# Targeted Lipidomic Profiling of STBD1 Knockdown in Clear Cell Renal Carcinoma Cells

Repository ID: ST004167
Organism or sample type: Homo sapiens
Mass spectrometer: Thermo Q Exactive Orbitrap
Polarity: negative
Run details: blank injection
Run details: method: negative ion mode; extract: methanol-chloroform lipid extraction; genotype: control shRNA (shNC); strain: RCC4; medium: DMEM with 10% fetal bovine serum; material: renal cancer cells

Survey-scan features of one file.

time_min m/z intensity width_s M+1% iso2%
9.83 311.2229 4.9e4 27 - -
9.83 1482.0546 4.3e4 8 - -
9.83 201.1492 3.5e4 49 - -
9.83 373.2234 2.8e4 34 - -
9.83 239.1287 2.5e4 96 - -
9.83 341.2697 2.4e4 63 - -
9.85 762.5408 1.3e5 6 - -
9.85 970.5009 8.9e4 8 53 21
9.85 826.5002 6.6e4 8 - -
9.85 712.5283 6.4e4 8 66 -
9.85 1532.0660 5.6e4 6 138 -
9.85 840.5128 4.4e4 13 70 -
9.85 892.4844 4.3e4 10 - -
9.85 851.5156 4.2e4 6 - -
9.85 1069.4419 4.0e4 11 - -
9.85 862.4944 3.9e4 11 - -
9.85 344.1357 3.5e4 20 - -
9.85 843.4701 3.3e4 20 - -
9.85 248.7794 3.3e4 6 - -
9.85 249.1684 3.2e4 6 - -
9.85 816.5718 2.9e4 23 - -
9.85 499.3643 2.9e4 26 - -
9.85 1504.1236 2.7e4 10 - -
9.85 281.2490 2.5e4 13 - -
9.85 289.1295 1.9e4 11 - -
9.88 940.4842 1.4e5 8 39 -
9.88 827.5185 1.4e5 10 37 -
9.88 1508.0668 1.3e5 8 92 -
9.88 872.4987 1.3e5 10 52 -
9.88 741.5387 1.1e5 6 - -
9.88 1528.1324 7.8e4 10 86 -
9.88 1576.0548 6.2e4 7 - -
9.88 928.5301 6.0e4 6 - -
9.88 1001.4534 5.2e4 10 - -
9.88 1008.4716 5.0e4 13 - -
9.88 924.5055 4.7e4 8 77 -
9.88 895.5013 4.4e4 15 - -
9.88 1597.1228 4.0e4 8 - -
9.88 1536.0979 3.3e4 6 - -
9.88 228.1602 2.0e4 29 - -
